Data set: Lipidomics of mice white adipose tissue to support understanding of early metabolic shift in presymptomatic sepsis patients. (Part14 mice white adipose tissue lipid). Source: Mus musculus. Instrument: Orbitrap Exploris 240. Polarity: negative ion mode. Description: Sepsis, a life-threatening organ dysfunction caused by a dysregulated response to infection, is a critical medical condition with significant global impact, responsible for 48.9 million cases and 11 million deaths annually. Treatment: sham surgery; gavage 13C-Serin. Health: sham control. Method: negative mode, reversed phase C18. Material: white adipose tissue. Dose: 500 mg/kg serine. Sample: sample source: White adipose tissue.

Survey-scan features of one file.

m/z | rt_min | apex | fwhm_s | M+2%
688.491 | 4.79 | 1.0e6 | 5 | -
916.191 | 4.79 | 7.1e5 | 5 | -
915.191 | 4.79 | 7.0e5 | 7 | -
804.099 | 4.79 | 6.6e5 | 5 | -
828.196 | 4.79 | 6.3e5 | 6 | -
837.174 | 4.79 | 5.1e5 | 4 | 72
923.142 | 4.79 | 4.0e5 | 8 | -
243.053 | 4.79 | 3.9e5 | 5 | -
298.047 | 4.79 | 3.8e5 | 4 | -
826.424 | 4.79 | 3.6e5 | 3 | -
227.493 | 4.79 | 3.5e5 | 7 | -
847.161 | 4.79 | 3.3e5 | 8 | -
200.802 | 4.79 | 2.6e5 | 4 | -
372.901 | 4.79 | 2.0e5 | 16 | -
820.408 | 4.80 | 6.3e5 | 6 | -
847.087 | 4.80 | 4.4e5 | 6 | 78
888.396 | 4.80 | 4.1e5 | 5 | -
889.050 | 4.80 | 3.9e5 | 10 | -
784.188 | 4.80 | 3.7e5 | 5 | -
783.187 | 4.80 | 3.4e5 | 6 | -
864.194 | 4.80 | 3.1e5 | 6 | -
907.059 | 4.80 | 2.7e5 | 10 | -
901.121 | 4.80 | 2.4e5 | 9 | -
227.497 | 4.80 | 2.1e5 | 7 | -
201.071 | 4.81 | 3.4e5 | 5 | -
970.100 | 4.81 | 2.9e5 | 7 | -
847.205 | 4.81 | 2.8e5 | 4 | -
923.027 | 4.81 | 2.7e5 | 8 | -
910.076 | 4.81 | 2.6e5 | 5 | -
691.492 | 4.81 | 2.5e5 | 5 | -
905.062 | 4.81 | 2.5e5 | 10 | -
960.071 | 4.81 | 2.3e5 | 5 | -
299.044 | 4.81 | 2.3e5 | 7 | -
920.030 | 4.82 | 5.7e5 | 9 | -
581.140 | 4.82 | 3.7e5 | 7 | -
891.090 | 4.82 | 3.5e5 | 7 | -
880.060 | 4.82 | 3.3e5 | 8 | -
823.532 | 4.82 | 2.7e5 | 12 | -
925.141 | 4.83 | 2.8e5 | 7 | -
944.065 | 4.84 | 6.0e5 | 10 | -
943.067 | 4.84 | 4.9e5 | 10 | -
922.027 | 4.84 | 4.1e5 | 10 | -
918.033 | 4.84 | 3.5e5 | 8 | -
845.165 | 4.84 | 2.5e5 | 5 | -
881.518 | 4.85 | 8.7e5 | 9 | 19
822.529 | 4.85 | 6.4e5 | 12 | -
921.029 | 4.85 | 4.0e5 | 10 | -
890.091 | 4.85 | 3.9e5 | 6 | -
946.063 | 4.85 | 3.2e5 | 10 | -
881.061 | 4.85 | 2.2e5 | 5 | -
772.513 | 4.87 | 9.6e5 | 6 | 11
831.502 | 4.87 | 4.6e5 | 7 | -
496.437 | 4.89 | 1.2e6 | 5 | 8
893.151 | 4.89 | 2.9e5 | 6 | 77
714.054 | 4.89 | 2.6e5 | 5 | 80
658.406 | 4.89 | 2.1e5 | 5 | -
804.518 | 4.90 | 1.2e6 | 8 | -
559.433 | 4.90 | 8.7e5 | 5 | -
610.430 | 4.90 | 7.9e5 | 4 | -
843.503 | 4.90 | 3.4e5 | 5 | -
695.129 | 4.90 | 3.2e5 | 5 | 39
657.278 | 4.90 | 2.2e5 | 5 | 94
532.414 | 4.91 | 1.3e6 | 5 | 33
621.302 | 4.91 | 4.6e5 | 5 | 61
631.331 | 4.91 | 3.1e5 | 5 | 50
641.359 | 4.91 | 2.1e5 | 5 | -
688.492 | 4.93 | 7.7e5 | 5 | 12
872.547 | 4.93 | 3.5e5 | 7 | -
856.570 | 4.93 | 1.9e5 | 7 | -
806.527 | 4.94 | 2.9e5 | 9 | -
652.456 | 4.94 | 2.5e5 | 7 | -
742.466 | 4.94 | 2.3e5 | 6 | -
700.492 | 4.94 | 2.2e5 | 5 | -
880.038 | 4.94 | 1.9e5 | 6 | -
857.131 | 4.95 | 1.3e6 | 6 | 59
779.116 | 4.95 | 1.0e6 | 5 | 84
877.113 | 4.95 | 7.3e5 | 5 | 63
806.134 | 4.95 | 6.4e5 | 5 | 44
699.095 | 4.95 | 5.5e5 | 5 | 54
974.020 | 4.95 | 4.2e5 | 5 | 84
919.165 | 4.95 | 2.3e5 | 5 | 47
932.065 | 4.95 | 2.2e5 | 5 | -
717.105 | 4.95 | 2.0e5 | 5 | -
787.147 | 4.95 | 2.0e5 | 5 | -
934.066 | 4.96 | 1.3e6 | 5 | 58
948.117 | 4.96 | 4.7e5 | 5 | 53
905.979 | 4.96 | 4.7e5 | 4 | 63
869.010 | 4.96 | 3.4e5 | 5 | 74
903.980 | 4.96 | 3.2e5 | 5 | -
809.132 | 4.96 | 2.4e5 | 4 | -
912.016 | 4.96 | 2.0e5 | 4 | -
938.092 | 4.97 | 7.7e5 | 5 | 86
756.518 | 4.97 | 3.1e5 | 7 | -
653.088 | 4.97 | 2.5e5 | 6 | -
879.038 | 4.97 | 2.2e5 | 7 | -
818.066 | 4.97 | 2.1e5 | 8 | 105
581.050 | 4.97 | 2.1e5 | 5 | -
828.094 | 4.97 | 1.9e5 | 7 | -
923.040 | 4.97 | 1.9e5 | 5 | -
341.049 | 4.99 | 2.2e5 | 18 | -
849.110 | 4.99 | 1.9e5 | 5 | -
692.457 | 5.01 | 3.5e5 | 7 | -
699.185 | 5.01 | 2.5e5 | 6 | -
678.450 | 5.02 | 7.9e5 | 10 | -
700.186 | 5.02 | 1.9e5 | 5 | -
221.842 | 5.03 | 5.2e5 | 74 | -
566.443 | 5.05 | 2.2e5 | 5 | -
831.502 | 5.06 | 6.6e5 | 5 | 16
760.513 | 5.06 | 6.0e5 | 7 | 20
219.845 | 5.07 | 8.0e5 | 51 | -
922.560 | 5.07 | 3.2e5 | 7 | 24
819.502 | 5.07 | 3.1e5 | 6 | 13
261.892 | 5.07 | 2.5e5 | 40 | -
792.518 | 5.07 | 2.0e5 | 7 | -
670.121 | 5.07 | 1.9e5 | 10 | -
616.434 | 5.08 | 1.4e6 | 6 | 9
1007.148 | 5.09 | 2.1e5 | 5 | 70
939.161 | 5.10 | 3.0e5 | 5 | 84
893.155 | 5.12 | 7.3e5 | 5 | -
894.156 | 5.12 | 6.6e5 | 5 | 53
229.921 | 5.12 | 3.0e5 | 35 | -
217.866 | 5.12 | 2.9e5 | 39 | -
849.111 | 5.13 | 8.0e5 | 5 | -
727.109 | 5.13 | 3.1e5 | 5 | -
494.106 | 5.13 | 2.5e5 | 16 | -
724.408 | 5.13 | 2.1e5 | 7 | 35
803.105 | 5.14 | 1.4e6 | 5 | 63
796.408 | 5.14 | 8.9e5 | 6 | 12
953.122 | 5.14 | 8.1e5 | 6 | 83
850.111 | 5.14 | 7.3e5 | 5 | 39
765.492 | 5.14 | 6.5e5 | 5 | 13
817.157 | 5.14 | 6.0e5 | 6 | 59
719.534 | 5.14 | 4.1e5 | 6 | -
999.129 | 5.14 | 3.7e5 | 7 | 85
1333.907 | 5.14 | 2.8e5 | 5 | 42
811.373 | 5.14 | 2.4e5 | 5 | -
421.226 | 5.14 | 2.3e5 | 7 | -
734.437 | 5.15 | 1.2e6 | 7 | 13
864.395 | 5.15 | 4.2e5 | 6 | 19
802.424 | 5.15 | 3.5e5 | 7 | -
669.120 | 5.15 | 2.9e5 | 10 | -
504.135 | 5.15 | 2.4e5 | 14 | -
812.378 | 5.15 | 2.2e5 | 6 | 38
764.417 | 5.15 | 2.0e5 | 6 | -
700.492 | 5.16 | 3.8e5 | 6 | -
512.166 | 5.16 | 2.3e5 | 19 | -
932.381 | 5.16 | 2.0e5 | 6 | -
728.109 | 5.17 | 6.2e5 | 7 | 69
653.180 | 5.17 | 4.2e5 | 5 | 44
588.467 | 5.17 | 2.6e5 | 5 | -
667.135 | 5.18 | 4.9e5 | 5 | -
461.116 | 5.18 | 3.0e5 | 15 | -
798.102 | 5.18 | 2.4e5 | 5 | 49
704.026 | 5.19 | 9.1e5 | 5 | 95
738.135 | 5.19 | 6.2e5 | 6 | 46
745.115 | 5.19 | 5.1e5 | 7 | 56
764.037 | 5.19 | 4.0e5 | 5 | 79
774.065 | 5.19 | 3.7e5 | 5 | 42
708.020 | 5.19 | 3.1e5 | 5 | 23
655.065 | 5.19 | 2.1e5 | 8 | -
926.037 | 5.20 | 2.0e5 | 5 | -
822.529 | 5.21 | 7.6e5 | 6 | 23
857.518 | 5.21 | 5.4e5 | 6 | 19
795.518 | 5.21 | 2.7e5 | 5 | -
409.311 | 5.22 | 6.5e5 | 5 | -
730.503 | 5.24 | 4.3e5 | 14 | -
949.505 | 5.24 | 2.3e5 | 6 | -
693.468 | 5.25 | 2.4e5 | 6 | -
784.492 | 5.26 | 3.1e5 | 6 | -
297.047 | 5.28 | 6.2e5 | 8 | -
502.138 | 5.28 | 3.8e5 | 28 | -
722.497 | 5.29 | 9.0e5 | 7 | -
846.422 | 5.29 | 5.3e5 | 6 | -
761.546 | 5.29 | 3.2e5 | 4 | -
371.066 | 5.29 | 3.1e5 | 11 | -
914.411 | 5.29 | 2.9e5 | 8 | -
255.822 | 5.29 | 2.3e5 | 13 | -
257.819 | 5.29 | 2.2e5 | 29 | -
784.067 | 5.29 | 2.1e5 | 3 | -
774.424 | 5.29 | 2.1e5 | 4 | -
784.453 | 5.30 | 7.4e5 | 7 | 18
782.532 | 5.30 | 6.6e5 | 15 | -
205.840 | 5.30 | 5.4e5 | 38 | -
849.110 | 5.30 | 2.9e5 | 7 | 63
231.917 | 5.30 | 2.1e5 | 20 | -
215.868 | 5.31 | 4.6e5 | 39 | -
745.208 | 5.31 | 4.2e5 | 5 | -
802.122 | 5.31 | 3.6e5 | 7 | -
886.063 | 5.31 | 2.5e5 | 7 | -
731.506 | 5.31 | 2.4e5 | 12 | -
653.088 | 5.32 | 9.8e5 | 6 | 53
744.051 | 5.32 | 7.8e5 | 5 | -
815.141 | 5.32 | 7.7e5 | 5 | 60
803.120 | 5.32 | 4.4e5 | 5 | -
804.119 | 5.32 | 3.7e5 | 5 | -
828.153 | 5.32 | 3.1e5 | 5 | -
810.526 | 5.32 | 1.9e5 | 8 | -
203.087 | 5.33 | 1.3e6 | 5 | -
207.837 | 5.33 | 4.9e5 | 39 | -
203.074 | 5.33 | 4.7e5 | 6 | -
700.491 | 5.33 | 4.6e5 | 6 | -
833.034 | 5.33 | 4.1e5 | 6 | -
654.450 | 5.33 | 3.9e5 | 5 | -
834.036 | 5.33 | 3.5e5 | 5 | -
201.071 | 5.33 | 3.2e5 | 4 | -
870.001 | 5.34 | 1.1e6 | 5 | 50
868.004 | 5.34 | 8.5e5 | 5 | -
835.032 | 5.34 | 4.7e5 | 5 | -
876.035 | 5.34 | 2.3e5 | 4 | -
831.110 | 5.36 | 3.3e5 | 5 | -
745.551 | 5.36 | 3.2e5 | 6 | -
783.536 | 5.36 | 3.2e5 | 12 | -
938.041 | 5.36 | 2.9e5 | 7 | -
732.518 | 5.36 | 2.6e5 | 28 | -
940.041 | 5.36 | 2.2e5 | 5 | -
887.063 | 5.36 | 2.0e5 | 7 | -
869.519 | 5.37 | 2.8e5 | 4 | -
288.936 | 5.37 | 2.6e5 | 43 | -
658.445 | 5.37 | 1.9e5 | 5 | -
841.524 | 5.38 | 6.1e5 | 5 | -
760.513 | 5.38 | 3.8e5 | 7 | -
604.435 | 5.38 | 3.6e5 | 9 | -
771.517 | 5.38 | 3.1e5 | 5 | -
642.450 | 5.39 | 1.5e6 | 9 | 9
907.534 | 5.39 | 1.4e6 | 6 | 17
857.518 | 5.39 | 6.7e5 | 6 | -
772.515 | 5.39 | 3.3e5 | 10 | -
916.533 | 5.42 | 2.6e5 | 7 | -
898.559 | 5.43 | 1.3e6 | 7 | 19
655.067 | 5.43 | 2.7e5 | 5 | 52
806.496 | 5.43 | 2.5e5 | 7 | -
846.152 | 5.43 | 2.4e5 | 5 | -
741.213 | 5.44 | 3.3e5 | 5 | -
797.534 | 5.44 | 3.0e5 | 6 | -
1028.049 | 5.44 | 2.5e5 | 6 | 104
830.103 | 5.44 | 2.2e5 | 7 | -
835.097 | 5.45 | 1.2e6 | 6 | 24
1008.149 | 5.45 | 6.9e5 | 5 | 42
1007.148 | 5.45 | 6.7e5 | 5 | -
956.152 | 5.45 | 5.4e5 | 5 | 81
929.132 | 5.45 | 5.2e5 | 5 | 86
768.518 | 5.45 | 3.8e5 | 7 | -
1038.077 | 5.45 | 2.8e5 | 6 | 76
882.084 | 5.45 | 2.8e5 | 5 | 79
785.180 | 5.45 | 2.7e5 | 5 | 57
814.041 | 5.45 | 2.7e5 | 5 | 87
939.160 | 5.45 | 2.7e5 | 6 | 74
856.180 | 5.45 | 2.7e5 | 5 | 46
714.507 | 5.45 | 2.4e5 | 5 | -
812.042 | 5.45 | 2.1e5 | 5 | -
807.501 | 5.47 | 6.7e5 | 7 | 20
875.148 | 5.47 | 4.3e5 | 7 | 61
848.151 | 5.47 | 2.4e5 | 6 | -
498.452 | 5.48 | 8.8e5 | 6 | 7
561.448 | 5.48 | 8.2e5 | 6 | -
892.083 | 5.48 | 3.4e5 | 14 | -
643.375 | 5.48 | 2.7e5 | 5 | -
534.429 | 5.49 | 1.3e6 | 6 | 29
297.047 | 5.49 | 7.4e5 | 16 | -
623.317 | 5.49 | 6.5e5 | 6 | 64
633.346 | 5.49 | 4.7e5 | 5 | 35
659.294 | 5.49 | 3.2e5 | 6 | 98
772.453 | 5.49 | 2.0e5 | 5 | -
526.448 | 5.50 | 2.2e5 | 6 | -
849.110 | 5.51 | 4.7e5 | 7 | -
742.482 | 5.52 | 2.2e5 | 9 | -
824.545 | 5.53 | 9.2e5 | 7 | -
786.528 | 5.56 | 2.2e5 | 8 | -
989.483 | 5.56 | 2.2e5 | 6 | -
863.068 | 5.56 | 1.9e5 | 6 | 79
953.122 | 5.57 | 8.4e5 | 7 | 84
878.032 | 5.57 | 6.8e5 | 7 | -
880.029 | 5.57 | 6.6e5 | 7 | 44
861.104 | 5.57 | 5.9e5 | 5 | -
371.066 | 5.57 | 4.6e5 | 16 | 21
1002.439 | 5.57 | 3.6e5 | 6 | -
956.435 | 5.57 | 2.7e5 | 6 | -
1024.423 | 5.57 | 2.5e5 | 6 | -
977.460 | 5.57 | 2.4e5 | 7 | -
421.226 | 5.57 | 2.4e5 | 19 | -
1071.429 | 5.57 | 1.9e5 | 6 | -
999.127 | 5.57 | 1.9e5 | 14 | -
729.178 | 5.58 | 1.3e6 | 10 | 45
879.032 | 5.58 | 6.2e5 | 6 | -
203.087 | 5.58 | 6.1e5 | 6 | -
653.088 | 5.58 | 5.8e5 | 5 | 42
671.099 | 5.58 | 5.5e5 | 5 | 38
1055.463 | 5.58 | 5.3e5 | 5 | 21
955.486 | 5.58 | 4.1e5 | 5 | -
816.142 | 5.58 | 3.3e5 | 5 | -
492.109 | 5.58 | 3.1e5 | 12 | -
915.477 | 5.58 | 2.6e5 | 7 | 61
982.384 | 5.58 | 2.2e5 | 5 | -
938.042 | 5.58 | 2.1e5 | 5 | 67
231.932 | 5.58 | 2.0e5 | 22 | -
833.034 | 5.58 | 1.9e5 | 5 | 84
779.115 | 5.60 | 1.5e6 | 6 | 94
987.476 | 5.60 | 1.1e6 | 6 | -
573.448 | 5.60 | 8.7e5 | 4 | -
546.429 | 5.60 | 6.8e5 | 5 | 36
860.110 | 5.60 | 6.6e5 | 7 | -
993.493 | 5.60 | 4.6e5 | 5 | -
815.139 | 5.60 | 3.9e5 | 6 | -
957.440 | 5.60 | 3.2e5 | 7 | 55
510.453 | 5.60 | 2.5e5 | 5 | -
941.480 | 5.60 | 2.2e5 | 6 | -
758.532 | 5.60 | 2.0e5 | 9 | -
624.445 | 5.61 | 1.4e6 | 6 | 9
556.458 | 5.61 | 7.7e5 | 5 | -
973.488 | 5.61 | 3.8e5 | 5 | -
494.105 | 5.61 | 2.6e5 | 12 | -
654.453 | 5.61 | 2.2e5 | 14 | -
203.074 | 5.61 | 2.0e5 | 8 | -
604.435 | 5.62 | 4.9e5 | 7 | -
756.518 | 5.62 | 4.9e5 | 7 | -
493.242 | 5.62 | 3.9e5 | 47 | -
642.450 | 5.63 | 1.3e6 | 10 | 14
504.135 | 5.63 | 2.1e5 | 15 | -
229.874 | 5.64 | 3.4e5 | 32 | -
714.508 | 5.64 | 3.3e5 | 7 | -
819.136 | 5.66 | 3.2e5 | 7 | -
512.166 | 5.66 | 2.7e5 | 33 | -
953.212 | 5.66 | 2.6e5 | 7 | 77
828.440 | 5.66 | 2.5e5 | 7 | -
904.485 | 5.66 | 2.2e5 | 7 | -
757.521 | 5.66 | 1.9e5 | 14 | -
760.453 | 5.67 | 1.1e6 | 6 | 13
221.025 | 5.67 | 6.8e5 | 47 | -
822.423 | 5.67 | 6.7e5 | 7 | 16
225.897 | 5.67 | 3.2e5 | 31 | -
732.482 | 5.67 | 2.2e5 | 7 | -
952.382 | 5.67 | 2.1e5 | 7 | -
239.949 | 5.68 | 4.3e5 | 31 | -
842.516 | 5.68 | 3.7e5 | 7 | -
890.410 | 5.68 | 3.5e5 | 8 | 23
849.111 | 5.70 | 8.5e5 | 7 | -
850.111 | 5.70 | 7.6e5 | 6 | 40
1007.148 | 5.70 | 6.2e5 | 7 | 81
956.152 | 5.70 | 4.5e5 | 6 | 75
875.145 | 5.70 | 4.2e5 | 7 | 70
929.132 | 5.70 | 3.4e5 | 7 | 84
554.202 | 5.71 | 6.1e5 | 5 | 64
1038.078 | 5.71 | 3.2e5 | 7 | 76
821.115 | 5.71 | 2.5e5 | 5 | 69
598.209 | 5.71 | 2.3e5 | 5 | 81
588.181 | 5.71 | 2.2e5 | 5 | 95
491.359 | 5.71 | 2.0e5 | 20 | -
548.167 | 5.72 | 5.3e5 | 5 | 14
545.306 | 5.72 | 1.9e5 | 5 | -
874.560 | 5.73 | 1.5e6 | 14 | -
1013.088 | 5.73 | 3.5e5 | 5 | 87
589.313 | 5.73 | 3.3e5 | 6 | -
876.566 | 5.73 | 2.6e5 | 13 | -
865.524 | 5.74 | 2.2e5 | 5 | -
1019.508 | 5.74 | 2.0e5 | 7 | 34
636.445 | 5.74 | 1.9e5 | 6 | -
951.521 | 5.76 | 8.3e5 | 7 | 18
1013.491 | 5.76 | 4.9e5 | 6 | 21
1081.479 | 5.76 | 2.6e5 | 6 | -
900.575 | 5.76 | 2.3e5 | 6 | -
956.123 | 5.76 | 2.0e5 | 4 | -
760.492 | 5.78 | 1.2e6 | 6 | 15
786.529 | 5.78 | 5.2e5 | 7 | 16
779.116 | 5.78 | 2.8e5 | 5 | 79
888.060 | 5.78 | 2.2e5 | 5 | 46
833.518 | 5.79 | 1.0e6 | 11 | 15
875.564 | 5.79 | 7.9e5 | 14 | -
858.069 | 5.79 | 4.8e5 | 5 | 49
728.108 | 5.79 | 4.4e5 | 5 | -
857.131 | 5.79 | 4.1e5 | 6 | 38
892.532 | 5.79 | 4.0e5 | 7 | 23
829.115 | 5.79 | 4.0e5 | 6 | 57
729.109 | 5.79 | 3.5e5 | 5 | 20
810.508 | 5.79 | 2.3e5 | 7 | -
954.501 | 5.79 | 2.1e5 | 7 | -
817.157 | 5.80 | 1.4e6 | 5 | 60
747.117 | 5.80 | 7.3e5 | 4 | 23
727.107 | 5.80 | 5.4e5 | 6 | -
655.067 | 5.80 | 4.9e5 | 5 | 48
848.039 | 5.82 | 4.3e5 | 5 | 90
962.079 | 5.82 | 3.0e5 | 5 | 78
954.052 | 5.82 | 2.4e5 | 5 | -
953.052 | 5.82 | 2.1e5 | 5 | -
952.050 | 5.82 | 2.0e5 | 6 | -
742.481 | 5.83 | 2.9e5 | 7 | 15
210.950 | 5.84 | 6.7e5 | 77 | -
630.450 | 5.84 | 3.9e5 | 6 | -
256.955 | 5.85 | 6.0e5 | 75 | -
752.544 | 5.85 | 2.2e5 | 5 | -
807.499 | 5.86 | 2.0e5 | 4 | 23
956.152 | 5.87 | 1.1e6 | 6 | 78
849.111 | 5.87 | 7.7e5 | 6 | -
850.112 | 5.87 | 7.2e5 | 5 | 41
1041.076 | 5.87 | 6.1e5 | 7 | -
730.480 | 5.87 | 5.7e5 | 8 | -
875.145 | 5.87 | 5.6e5 | 7 | 74
848.543 | 5.87 | 3.3e5 | 8 | -
821.113 | 5.87 | 2.3e5 | 6 | 71
965.155 | 5.87 | 2.0e5 | 5 | 77
1007.148 | 5.88 | 1.5e6 | 7 | 92
